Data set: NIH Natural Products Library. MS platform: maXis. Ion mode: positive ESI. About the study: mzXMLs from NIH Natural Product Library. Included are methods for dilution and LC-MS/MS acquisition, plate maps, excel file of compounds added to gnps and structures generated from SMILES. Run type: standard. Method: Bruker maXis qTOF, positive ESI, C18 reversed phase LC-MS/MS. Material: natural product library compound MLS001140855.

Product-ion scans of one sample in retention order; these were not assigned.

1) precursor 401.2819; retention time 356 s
(105.0668, 389) | (110.9700, 389) | (133.0692, 666) | (153.0959, 500) | (193.1704, 600) | (196.9396, 355) | (210.9475, 322) | (214.8652, 355) | (218.9867, 422) | (226.2622, 333) | (243.8633, 466) | (260.1295, 411) | (261.0258, 333) | (270.2184, 333) | (275.1417, 577) | (283.2656, 999) | (284.2855, 489) | (284.8327, 311) | (285.2427, 233) | (319.1078, 400) | (339.2040, 566) | (379.1494, 389)

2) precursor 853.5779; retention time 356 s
(130.9904, 281) | (132.9843, 266) | (236.9661, 303) | (243.9441, 281) | (277.1460, 355) | (350.8976, 496) | (367.1391, 244) | (368.9222, 333) | (371.1543, 229) | (382.8557, 266) | (410.0331, 252) | (491.0379, 244) | (544.9565, 222) | (563.8369, 296) | (589.1099, 370) | (646.8135, 333) | (655.0143, 340) | (706.2127, 303) | (807.5757, 326) | (808.0000, 229) | (843.5034, 229) | (853.5851, 999)

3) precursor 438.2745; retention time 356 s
(144.0551, 408) | (152.9530, 336) | (183.0385, 296) | (371.1658, 173) | (373.1662, 387) | (389.2573, 194) | (392.1528, 214) | (392.3263, 275) | (436.2697, 265) | (438.2788, 999)

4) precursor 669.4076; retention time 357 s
(155.0673, 826) | (170.0947, 884) | (171.1008, 923) | (186.0911, 923) | (186.9229, 769) | (199.0934, 750) | (214.1160, 769) | (227.9297, 769) | (243.1257, 884) | (275.8751, 826) | (284.0908, 788) | (284.8797, 788) | (311.2950, 750) | (324.3519, 845) | (331.1741, 826) | (401.2065, 826) | (407.1861, 999) | (613.8514, 903) | (628.6343, 845) | (665.9294, 807) | (667.4506, 769) | (667.6562, 903)

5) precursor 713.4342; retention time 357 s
(124.9432, 704) | (170.0947, 868) | (215.0957, 557) | (219.0249, 786) | (259.1224, 508) | (271.1647, 557) | (288.1543, 606) | (336.8583, 508) | (349.8878, 688) | (372.1556, 590) | (373.7854, 655) | (375.2144, 524) | (385.0747, 606) | (388.8372, 573) | (435.2184, 885) | (572.8043, 508) | (572.8710, 737) | (618.1688, 770) | (650.7270, 999) | (674.3643, 721) | (702.3409, 770) | (708.4410, 541)

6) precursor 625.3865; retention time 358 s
(111.0379, 61) | (112.0545, 47) | (123.0770, 51) | (163.0820, 48) | (199.0484, 56) | (199.1053, 55) | (200.1338, 62) | (201.0951, 49) | (276.1230, 53) | (287.1513, 74) | (331.1874, 49) | (332.1588, 48) | (392.1961, 48) | (408.7887, 59) | (465.2152, 55) | (477.0520, 53) | (513.2877, 54) | (553.2798, 56) | (554.2931, 62) | (622.4295, 48) | (623.1819, 51) | (625.3926, 999)

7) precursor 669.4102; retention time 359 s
(188.0266, 148) | (200.1000, 211) | (243.1192, 188) | (250.1820, 170) | (260.1230, 246) | (276.8213, 152) | (280.1727, 148) | (310.1093, 278) | (343.1891, 206) | (357.1551, 220) | (368.1236, 161) | (371.1570, 166) | (376.1904, 220) | (389.0609, 166) | (422.9534, 206) | (461.7830, 148) | (492.8919, 206) | (546.0674, 215) | (617.2290, 229) | (636.8197, 157) | (666.0270, 233) | (669.4186, 999)

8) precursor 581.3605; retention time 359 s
(137.0801, 85) | (142.0577, 71) | (155.0698, 71) | (184.9742, 77) | (188.0593, 100) | (199.1271, 87) | (201.0415, 84) | (243.1196, 85) | (288.9116, 75) | (324.0724, 69) | (331.1801, 107) | (369.9052, 80) | (371.1734, 84) | (376.1943, 80) | (381.9176, 73) | (422.9657, 78) | (431.2002, 91) | (469.2635, 91) | (495.2361, 71) | (509.2958, 71) | (524.7685, 78) | (581.3636, 999)

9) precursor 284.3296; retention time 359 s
(95.0885, 348) | (99.9965, 45) | (119.0314, 45) | (151.0317, 205) | (169.1020, 277) | (216.8800, 544) | (217.0383, 250) | (242.2094, 357) | (284.3315, 999)

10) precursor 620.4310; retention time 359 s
(95.8644, 749) | (153.0515, 999) | (170.0844, 922) | (177.1146, 692) | (190.1175, 519) | (192.9436, 615) | (199.0934, 807) | (205.9676, 807) | (259.9464, 557) | (269.2018, 615) | (276.2388, 749) | (335.0889, 327) | (357.1438, 442) | (371.1657, 634) | (388.8489, 480) | (396.9521, 711) | (407.0681, 692) | (433.1656, 922) | (508.1556, 365) | (531.0977, 788) | (565.7145, 519) | (573.1378, 500)

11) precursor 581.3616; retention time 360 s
(139.0704, 81) | (142.0673, 103) | (155.0673, 144) | (164.9224, 86) | (171.0384, 109) | (171.0878, 88) | (199.1075, 86) | (200.1057, 96) | (231.1110, 81) | (243.1127, 77) | (257.1367, 96) | (259.1104, 90) | (262.0945, 86) | (287.1518, 111) | (331.2237, 88) | (406.2174, 120) | (486.5145, 105) | (509.2241, 86) | (509.2825, 96) | (520.8277, 79) | (523.2651, 86) | (581.3670, 999)

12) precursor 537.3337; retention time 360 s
(117.0194, 57) | (127.0477, 60) | (142.0578, 73) | (171.0601, 66) | (172.8836, 47) | (215.0811, 63) | (228.1402, 53) | (233.1579, 49) | (257.1399, 53) | (269.9862, 67) | (302.1350, 50) | (303.1460, 64) | (363.3733, 52) | (373.8740, 49) | (434.2766, 66) | (465.2521, 64) | (466.2593, 55) | (467.9108, 49) | (479.2412, 53) | (482.0251, 67) | (499.3956, 49) | (537.3370, 999)

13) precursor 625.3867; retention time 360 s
(104.9995, 779) | (151.0929, 860) | (156.9492, 759) | (175.0309, 940) | (205.1230, 759) | (223.1266, 759) | (245.0707, 920) | (271.1550, 840) | (278.9016, 739) | (310.9125, 719) | (354.3360, 999) | (357.1477, 959) | (371.1620, 979) | (403.1425, 779) | (419.3062, 699) | (445.1358, 799) | (461.2957, 699) | (499.1154, 699) | (503.8220, 679) | (560.5336, 620) | (580.3267, 880) | (622.3923, 719)

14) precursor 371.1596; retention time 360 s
(173.0276, 392) | (177.1173, 49) | (223.7930, 284) | (266.2839, 206) | (283.2652, 999) | (332.2278, 568) | (371.1596, 480)

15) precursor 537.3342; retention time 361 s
(111.0414, 124) | (144.0407, 108) | (155.0772, 124) | (171.0586, 286) | (184.1057, 121) | (186.0857, 211) | (188.0703, 124) | (199.0897, 162) | (215.0957, 155) | (273.9907, 124) | (279.1376, 113) | (304.0858, 134) | (322.0547, 111) | (327.9968, 106) | (360.8688, 111) | (407.2569, 155) | (433.8203, 116) | (451.4861, 165) | (507.8954, 113) | (534.3316, 121) | (535.2107, 139) | (537.3397, 999)

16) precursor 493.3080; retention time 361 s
(98.9840, 103) | (139.0727, 109) | (174.2182, 109) | (183.1003, 106) | (195.1560, 145) | (216.1566, 145) | (220.1250, 120) | (220.9333, 111) | (247.0093, 134) | (259.1320, 122) | (271.1090, 109) | (302.2560, 117) | (318.1875, 109) | (337.0190, 131) | (357.1626, 131) | (381.1984, 142) | (382.1964, 178) | (387.1475, 114) | (405.1597, 117) | (417.2626, 117) | (429.1362, 128) | (493.3148, 999)

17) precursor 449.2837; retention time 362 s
(119.0564, 194) | (127.0320, 135) | (132.9475, 139) | (161.0980, 166) | (188.0703, 159) | (216.0981, 151) | (223.0849, 202) | (240.9874, 163) | (277.0035, 163) | (337.1616, 159) | (346.8713, 135) | (351.1361, 143) | (351.8040, 182) | (352.1364, 190) | (360.7601, 139) | (387.1309, 174) | (403.0704, 163) | (426.1316, 151) | (428.2049, 166) | (437.1846, 155) | (447.2925, 242) | (449.2864, 999)

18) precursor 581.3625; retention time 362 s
(162.9474, 322) | (185.0987, 245) | (187.0617, 330) | (198.0444, 288) | (199.0175, 296) | (226.9602, 339) | (256.9164, 279) | (334.8958, 305) | (347.1642, 262) | (351.1473, 432) | (357.1438, 262) | (371.1619, 372) | (395.2132, 262) | (411.1179, 296) | (423.1581, 313) | (430.9150, 347) | (472.2994, 322) | (509.2958, 271) | (516.0872, 330) | (543.1226, 262) | (579.3249, 254) | (581.3659, 999)

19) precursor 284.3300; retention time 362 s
(123.0461, 500) | (159.1185, 562) | (234.0491, 458) | (240.0984, 312) | (266.7159, 500) | (284.3274, 999)

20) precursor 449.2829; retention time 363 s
(98.0377, 120) | (112.0523, 159) | (156.0727, 114) | (166.0873, 140) | (184.0630, 103) | (215.1656, 112) | (218.0539, 140) | (227.1011, 100) | (236.9996, 112) | (244.9802, 114) | (245.2357, 106) | (258.9974, 120) | (267.1971, 106) | (300.0971, 114) | (324.0006, 109) | (358.2428, 134) | (365.1470, 140) | (367.1808, 100) | (370.1539, 114) | (384.0792, 109) | (403.2181, 114) | (449.2885, 999)

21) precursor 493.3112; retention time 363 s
(127.0364, 253) | (141.0466, 170) | (142.0624, 161) | (196.0439, 166) | (197.0205, 144) | (206.0389, 227) | (207.1174, 188) | (213.1181, 192) | (221.9447, 148) | (235.0732, 222) | (250.0371, 166) | (357.1456, 288) | (360.7145, 161) | (370.1425, 175) | (383.1761, 209) | (401.1605, 227) | (403.1422, 209) | (443.1766, 170) | (446.1985, 270) | (449.8130, 183) | (461.7999, 201) | (493.3162, 999)

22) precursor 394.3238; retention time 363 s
(126.9691, 203) | (129.0996, 999) | (135.1780, 921) | (137.1337, 718) | (149.0229, 593) | (169.1071, 640) | (188.0592, 796) | (191.0764, 437) | (236.7852, 687) | (352.8948, 734) | (357.8587, 437) | (359.1928, 484) | (388.0642, 78) | (392.2708, 406)

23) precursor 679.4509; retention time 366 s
(182.8904, 236) | (221.0533, 190) | (343.1413, 200) | (355.1457, 159) | (356.1328, 154) | (371.1752, 323) | (374.1627, 195) | (374.6826, 154) | (387.1319, 149) | (390.2161, 169) | (435.3016, 205) | (437.1015, 200) | (495.9456, 251) | (497.8489, 154) | (507.1378, 215) | (549.0249, 210) | (580.1062, 154) | (598.3193, 215) | (640.5823, 143) | (676.4691, 138) | (677.4996, 169) | (679.4569, 999)

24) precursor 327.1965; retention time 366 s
(118.0790, 666) | (137.1011, 916) | (200.0499, 999) | (262.1396, 812) | (282.1986, 687) | (314.1214, 978) | (324.3664, 895) | (325.3242, 458)

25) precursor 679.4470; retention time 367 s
(129.9877, 155) | (234.8902, 147) | (271.1581, 159) | (320.8985, 147) | (321.1410, 143) | (333.2043, 131) | (334.2151, 151) | (357.1513, 111) | (360.3330, 139) | (360.8848, 139) | (366.1519, 170) | (371.1587, 634) | (389.1629, 135) | (431.9402, 119) | (520.8184, 202) | (548.3207, 119) | (580.0580, 151) | (600.4630, 131) | (643.3557, 186) | (676.4844, 91) | (677.4217, 119) | (679.4527, 999)

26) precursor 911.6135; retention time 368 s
(129.9899, 913) | (149.9208, 642) | (323.1415, 471) | (329.2415, 442) | (371.1618, 628) | (377.8637, 399) | (401.7688, 542) | (411.8971, 657) | (424.8260, 456) | (437.1929, 485) | (454.7995, 399) | (492.8874, 456) | (494.1564, 913) | (521.1409, 742) | (553.8480, 528) | (665.7085, 671) | (715.7224, 428) | (719.3371, 571) | (720.3624, 927) | (793.0321, 999) | (843.3527, 628) | (866.9766, 414)

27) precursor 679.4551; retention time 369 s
(236.8924, 799) | (319.0826, 654) | (334.1967, 508) | (339.1671, 763) | (365.1370, 726) | (371.1502, 563) | (371.2077, 581) | (372.1708, 690) | (389.7638, 563) | (419.1754, 781) | (437.8255, 744) | (438.1338, 817) | (469.1211, 763) | (471.8279, 672) | (499.7733, 817) | (526.7443, 581) | (588.1582, 690) | (622.1088, 799) | (622.2628, 654) | (628.3596, 763) | (655.1259, 799) | (663.2559, 999)

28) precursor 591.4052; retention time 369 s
(128.9527, 188) | (214.1188, 315) | (256.2850, 188) | (268.9438, 293) | (281.2864, 225) | (304.9609, 263) | (331.8359, 278) | (355.8434, 195) | (371.1698, 315) | (392.2944, 225) | (488.3289, 285) | (497.2492, 323) | (503.3169, 233) | (527.6309, 255) | (556.4410, 255) | (558.1231, 240) | (574.4247, 353) | (581.3959, 278) | (582.7020, 225) | (589.0998, 218) | (589.4573, 225) | (591.4059, 999)

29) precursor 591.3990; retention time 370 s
(135.0117, 799) | (143.8807, 854) | (171.1008, 926) | (186.0857, 454) | (207.9604, 600) | (236.2038, 727) | (269.0712, 690) | (334.9979, 618) | (357.1439, 745) | (359.0874, 672) | (365.1586, 454) | (371.1607, 999) | (373.8971, 618) | (387.1358, 436) | (442.9548, 545) | (452.7815, 745) | (489.3061, 436) | (501.3544, 436) | (548.0832, 454) | (548.4653, 690) | (588.4434, 672) | (589.2886, 436)

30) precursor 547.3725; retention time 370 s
(150.0842, 174) | (200.9089, 149) | (216.9005, 178) | (232.9147, 170) | (258.8918, 182) | (310.2180, 203) | (343.1331, 149) | (350.0443, 182) | (359.1440, 141) | (369.1363, 153) | (370.1503, 182) | (371.1630, 145) | (402.1080, 162) | (416.1738, 129) | (464.8204, 220) | (466.3535, 133) | (481.1427, 129) | (483.3456, 124) | (509.2465, 166) | (523.2924, 137) | (545.3886, 207) | (547.3784, 999)

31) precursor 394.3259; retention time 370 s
(107.9692, 285) | (184.1144, 222) | (187.0127, 309) | (187.1434, 404) | (242.8448, 341) | (251.0043, 325) | (289.1383, 182) | (315.1699, 174) | (331.2309, 222) | (392.3301, 309) | (394.3260, 999)

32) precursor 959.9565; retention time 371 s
(158.9625, 289) | (182.0946, 413) | (193.1566, 297) | (226.9511, 454) | (371.1583, 999) | (379.1613, 454) | (399.8326, 281) | (534.1480, 256) | (539.0859, 256) | (557.2072, 256) | (589.8640, 264) | (610.7540, 339) | (730.2416, 264) | (735.3439, 363) | (747.9893, 289) | (766.4954, 347) | (802.0146, 413) | (802.6967, 355) | (807.1463, 256) | (822.7482, 371) | (834.7058, 297) | (873.9651, 256)

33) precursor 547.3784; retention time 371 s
(166.9355, 257) | (190.9503, 574) | (223.9123, 475) | (296.1317, 257) | (333.1465, 376) | (352.9401, 376) | (370.3458, 109) | (373.1626, 396) | (391.9087, 168) | (446.4681, 366) | (466.2679, 297) | (469.7900, 317) | (471.0419, 287) | (489.4825, 376) | (540.7230, 188) | (547.3860, 999)

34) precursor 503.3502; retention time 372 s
(123.9419, 272) | (199.0907, 272) | (227.1973, 266) | (236.0327, 207) | (254.9743, 171) | (265.0901, 230) | (283.1089, 160) | (296.1386, 213) | (306.8619, 183) | (330.0910, 207) | (365.0600, 195) | (365.0980, 242) | (365.1588, 260) | (371.1639, 248) | (387.4728, 165) | (397.1071, 201) | (416.2106, 360) | (433.1866, 189) | (451.2076, 266) | (461.8389, 236) | (501.3458, 284) | (503.3550, 999)

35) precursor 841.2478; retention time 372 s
(146.0519, 534) | (168.0375, 407) | (200.0697, 446) | (211.0835, 359) | (226.9587, 504) | (275.1022, 359) | (283.0984, 999) | (321.1413, 427) | (353.1458, 369) | (372.1482, 340) | (373.1626, 398) | (376.1096, 340) | (384.8641, 369) | (409.8802, 359) | (414.1585, 398) | (438.1510, 407) | (485.1425, 514) | (495.1877, 407) | (539.1743, 737) | (557.2166, 398) | (631.7274, 369) | (772.4747, 427)

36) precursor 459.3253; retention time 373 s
(133.0923, 320) | (176.9984, 272) | (222.9099, 416) | (236.0145, 312) | (257.0796, 264) | (261.1355, 264) | (267.0903, 296) | (271.0734, 336) | (281.0834, 264) | (293.0064, 392) | (321.2272, 320) | (348.1519, 464) | (371.1609, 352) | (377.2688, 264) | (388.1631, 264) | (397.1194, 384) | (401.2670, 264) | (416.1663, 400) | (451.2207, 264) | (456.4104, 336) | (457.4145, 440) | (459.3268, 999)

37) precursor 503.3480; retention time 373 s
(138.9627, 288) | (146.1699, 423) | (156.9545, 466) | (209.0183, 313) | (278.1845, 364) | (286.1379, 525) | (298.9988, 288) | (300.0942, 279) | (307.1656, 279) | (311.3061, 313) | (352.4358, 474) | (371.1684, 372) | (371.2277, 406) | (381.9143, 271) | (385.6770, 313) | (396.1165, 271) | (417.1658, 440) | (458.1639, 339) | (479.1417, 466) | (484.2043, 347) | (501.3195, 313) | (503.3539, 999)

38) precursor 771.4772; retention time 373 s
(149.0183, 722) | (150.9781, 962) | (151.1298, 574) | (184.0985, 611) | (226.9516, 888) | (259.1237, 999) | (267.0675, 592) | (277.2458, 592) | (357.1557, 648) | (382.8718, 574) | (388.6612, 574) | (437.1978, 666) | (441.1603, 592) | (463.2647, 833) | (475.7886, 740) | (498.4671, 703) | (534.0473, 703) | (600.0686, 833) | (731.3507, 666) | (744.9611, 648) | (751.7725, 574) | (768.4315, 759)

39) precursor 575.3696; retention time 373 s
(124.1194, 754) | (128.9529, 603) | (139.0143, 942) | (183.0037, 999) | (226.9576, 641) | (234.9303, 622) | (275.1685, 528) | (288.9222, 641) | (297.2428, 697) | (348.3005, 264) | (371.1625, 697) | (372.1793, 735) | (374.2479, 528) | (405.2317, 528) | (406.4266, 603) | (417.2023, 716) | (429.8670, 377) | (439.1643, 566) | (500.8339, 509) | (540.2978, 848) | (541.3485, 867) | (572.3909, 773)

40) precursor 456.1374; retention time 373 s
(136.1173, 672) | (163.9706, 634) | (286.0739, 672) | (291.1118, 826) | (366.1106, 500) | (371.1572, 250) | (371.1893, 749) | (372.1710, 999) | (373.1586, 826) | (375.9440, 596) | (387.0150, 577) | (391.1923, 768) | (404.1627, 711) | (411.2679, 461) | (419.1682, 577) | (436.3701, 596)

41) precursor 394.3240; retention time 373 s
(108.0853, 999) | (128.9529, 711) | (210.0094, 903) | (218.0720, 500) | (228.0353, 423) | (252.0116, 634) | (285.0381, 845) | (297.1810, 653) | (310.3446, 365) | (315.2764, 672) | (327.2012, 749) | (346.1420, 231) | (347.2019, 749) | (350.1602, 576) | (367.2693, 826) | (374.1517, 980) | (388.1591, 807) | (392.2164, 423) | (392.3268, 807)

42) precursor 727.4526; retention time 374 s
(128.0414, 70) | (156.9510, 67) | (200.1039, 77) | (215.0834, 62) | (231.1172, 67) | (232.0834, 73) | (244.1262, 76) | (271.1535, 62) | (331.1624, 65) | (349.8286, 71) | (375.2148, 68) | (399.1885, 70) | (460.4542, 65) | (493.5819, 64) | (505.3424, 62) | (509.1302, 71) | (544.1255, 76) | (569.1666, 79) | (641.3383, 151) | (642.3672, 68) | (725.0234, 114) | (727.4620, 999)

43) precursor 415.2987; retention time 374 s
(98.0556, 96) | (159.0609, 672) | (159.1136, 711) | (201.0276, 769) | (231.2231, 577) | (240.9506, 999) | (252.9159, 672) | (259.2092, 903) | (268.1353, 596) | (354.2014, 615) | (402.2162, 538) | (405.3918, 538)

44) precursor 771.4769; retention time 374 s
(133.9800, 197) | (164.9174, 135) | (179.0005, 178) | (226.9695, 132) | (279.9198, 128) | (371.1506, 135) | (372.1714, 163) | (398.8026, 139) | (403.2227, 170) | (422.7574, 170) | (441.6702, 166) | (470.2691, 132) | (499.9521, 174) | (501.1321, 139) | (503.2150, 132) | (523.2838, 139) | (529.1368, 194) | (563.3884, 159) | (587.7585, 151) | (676.2678, 163) | (713.4195, 170) | (771.4868, 999)

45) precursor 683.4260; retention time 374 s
(105.0669, 134) | (108.0831, 134) | (111.9956, 149) | (141.0491, 123) | (170.0869, 134) | (259.1130, 149) | (357.1512, 234) | (371.1537, 117) | (374.8139, 129) | (375.2032, 126) | (379.2001, 114) | (379.9796, 149) | (409.2198, 114) | (421.9511, 114) | (424.8060, 114) | (444.9388, 111) | (550.2712, 117) | (557.2967, 117) | (569.2289, 117) | (597.3186, 257) | (681.4670, 166) | (683.4360, 999)

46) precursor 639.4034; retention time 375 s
(147.0229, 177) | (188.0950, 139) | (201.0699, 111) | (242.9226, 104) | (280.9898, 117) | (287.1554, 187) | (288.1580, 142) | (301.1466, 221) | (308.8701, 123) | (311.2918, 158) | (325.1090, 126) | (365.1666, 117) | (371.1661, 114) | (399.2519, 155) | (401.1909, 117) | (411.8895, 104) | (505.2172, 126) | (553.2871, 303) | (570.1690, 104) | (614.3403, 104) | (629.4735, 107) | (639.4058, 999)

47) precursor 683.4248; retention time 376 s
(107.0818, 53) | (171.0644, 65) | (177.1279, 58) | (199.0962, 52) | (220.1074, 54) | (259.1417, 56) | (271.1533, 54) | (291.8862, 54) | (302.1662, 56) | (347.1792, 80) | (357.1966, 57) | (360.2160, 58) | (365.1435, 50) | (401.8328, 54) | (407.1888, 62) | (409.8035, 70) | (419.2329, 60) | (557.2728, 56) | (597.3254, 85) | (598.3336, 54) | (615.1641, 56) | (683.4341, 999)

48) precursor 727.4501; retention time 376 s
(127.0455, 107) | (135.0002, 132) | (141.0490, 144) | (199.0878, 107) | (214.0112, 132) | (244.8932, 132) | (255.9476, 135) | (301.1326, 107) | (311.1231, 113) | (313.0323, 101) | (418.8214, 104) | (446.8045, 95) | (448.8641, 92) | (454.8422, 101) | (463.2556, 98) | (494.8294, 95) | (550.1728, 95) | (551.1162, 144) | (609.9131, 98) | (673.8730, 95) | (680.4974, 123) | (727.4565, 999)

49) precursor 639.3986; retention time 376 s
(107.9631, 623) | (140.0745, 558) | (155.0674, 635) | (157.0774, 532) | (160.9919, 597) | (199.0883, 532) | (218.0717, 532) | (226.8404, 570) | (230.1196, 661) | (285.0243, 519) | (301.1382, 999) | (326.3014, 700) | (331.6839, 545) | (341.9331, 558) | (362.1852, 688) | (376.2446, 532) | (509.8801, 545) | (514.2985, 532) | (516.5714, 584) | (554.2886, 532) | (555.6014, 545) | (590.4247, 739)

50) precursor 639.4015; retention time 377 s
(143.1560, 57) | (158.0559, 59) | (199.1009, 52) | (200.0974, 52) | (210.0958, 59) | (226.9514, 62) | (239.9259, 55) | (256.8752, 60) | (263.1075, 59) | (287.1427, 116) | (325.0875, 52) | (331.1768, 57) | (360.1898, 55) | (365.1285, 62) | (371.1667, 65) | (375.1935, 53) | (385.1697, 70) | (480.8463, 57) | (553.3020, 95) | (597.3513, 59) | (598.7920, 57) | (639.4085, 999)

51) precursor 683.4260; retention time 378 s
(125.0546, 170) | (161.9962, 188) | (167.0817, 183) | (170.9760, 220) | (273.0594, 179) | (331.1732, 165) | (342.9461, 179) | (358.8162, 188) | (375.1993, 174) | (402.7352, 183) | (406.1535, 165) | (428.1806, 243) | (441.1809, 280) | (452.3457, 188) | (465.9758, 261) | (476.1183, 206) | (489.0336, 211) | (511.9949, 179) | (629.1240, 238) | (680.4822, 243) | (680.5186, 192) | (683.4318, 999)

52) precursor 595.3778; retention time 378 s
(138.1309, 46) | (140.9309, 63) | (155.0479, 48) | (165.0196, 50) | (170.1001, 59) | (171.0697, 49) | (226.9574, 104) | (235.9624, 50) | (243.1208, 46) | (295.2078, 55) | (301.1413, 49) | (303.1736, 49) | (317.1184, 75) | (333.1756, 62) | (347.1831, 49) | (362.2097, 53) | (376.2062, 64) | (509.2671, 58) | (511.2791, 64) | (532.7185, 56) | (549.1279, 61) | (595.3840, 999)

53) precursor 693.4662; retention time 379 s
(134.9979, 515) | (182.9631, 500) | (200.1254, 636) | (231.0535, 363) | (275.8058, 469) | (300.0249, 606) | (301.1498, 530) | (308.1497, 424) | (363.2064, 409) | (371.1543, 999) | (401.2306, 575) | (419.1799, 530) | (475.0893, 378) | (479.2369, 575) | (487.8500, 560) | (519.0804, 454) | (531.1712, 575) | (603.0706, 394) | (674.0332, 409) | (688.4590, 575) | (691.0046, 515) | (691.3238, 363)

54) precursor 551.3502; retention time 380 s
(111.0412, 49) | (121.9556, 53) | (127.0366, 95) | (128.9572, 49) | (156.0746, 92) | (171.0612, 53) | (186.9147, 53) | (187.0835, 46) | (188.0566, 57) | (199.0963, 150) | (215.0985, 54) | (275.0426, 46) | (288.1417, 47) | (303.1428, 88) | (339.0060, 48) | (390.2749, 50) | (465.1979, 49) | (465.2495, 77) | (467.2716, 60) | (479.2498, 80) | (549.3232, 48) | (551.3546, 999)

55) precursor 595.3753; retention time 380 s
(142.0611, 113) | (155.1020, 92) | (171.0695, 111) | (183.1057, 113) | (199.1000, 153) | (215.0664, 123) | (215.0927, 224) | (310.3195, 88) | (319.1538, 90) | (371.1581, 88) | (372.1518, 95) | (378.0765, 116) | (412.2486, 111) | (432.2133, 83) | (452.7856, 125) | (509.2638, 88) | (523.2952, 120) | (547.8454, 104) | (590.9807, 90) | (591.9923, 120) | (593.4120, 113) | (595.3816, 999)

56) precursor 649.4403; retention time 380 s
(199.0512, 107) | (203.1834, 107) | (213.1095, 83) | (217.1673, 87) | (235.8857, 102) | (265.0931, 112) | (285.8951, 87) | (322.9018, 112) | (353.2240, 114) | (371.1655, 83) | (375.2683, 95) | (407.8555, 102) | (415.1876, 97) | (452.7856, 117) | (460.1548, 87) | (521.8181, 85) | (580.0724, 90) | (595.3821, 112) | (598.1486, 100) | (606.0505, 85) | (622.9830, 87) | (649.4455, 999)

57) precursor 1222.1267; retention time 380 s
(243.0836, 146) | (265.9623, 187) | (283.0622, 175) | (298.2485, 146) | (301.1414, 999) | (302.1572, 254) | (303.1494, 150) | (303.1805, 142) | (357.1400, 158) | (397.1583, 146) | (430.2377, 146) | (439.2219, 133) | (515.1471, 146) | (568.9856, 208) | (592.6656, 154) | (632.9581, 187) | (781.6450, 221) | (835.9476, 241) | (863.9260, 150) | (899.8541, 191) | (943.9963, 154) | (1065.7377, 162)

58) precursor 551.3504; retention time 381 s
(96.9392, 136) | (107.9671, 133) | (157.0812, 156) | (185.8847, 126) | (214.1245, 146) | (215.0225, 116) | (266.9433, 136) | (274.1354, 120) | (301.0942, 129) | (305.2389, 123) | (307.2625, 123) | (315.1766, 123) | (346.2671, 113) | (363.1301, 139) | (419.6848, 156) | (432.2668, 123) | (436.4771, 126) | (529.6854, 113) | (532.2674, 136) | (548.3855, 113) | (548.8470, 139) | (551.3555, 999)

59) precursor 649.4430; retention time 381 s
(173.0902, 406) | (198.8765, 277) | (240.9130, 376) | (247.9171, 376) | (252.9914, 376) | (276.9900, 445) | (313.1728, 425) | (319.9221, 297) | (323.2521, 485) | (326.8261, 425) | (371.1623, 920) | (387.8759, 504) | (413.4777, 475) | (423.1583, 356) | (439.8475, 406) | (481.1990, 346) | (481.3649, 297) | (566.1354, 326) | (575.8326, 613) | (603.4083, 326) | (623.7975, 376) | (649.4430, 999)

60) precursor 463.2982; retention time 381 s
(98.8671, 999) | (130.0466, 814) | (158.9702, 814) | (170.0894, 647) | (198.0106, 629) | (227.0500, 833) | (252.9851, 666) | (262.2166, 629) | (281.0597, 795) | (292.9750, 833) | (312.9333, 740) | (319.9328, 666) | (348.1436, 555) | (365.1354, 684) | (367.1615, 795) | (383.1591, 537) | (391.1991, 666) | (392.2076, 555) | (404.2137, 740) | (419.1834, 537) | (437.1843, 703) | (437.2883, 740)
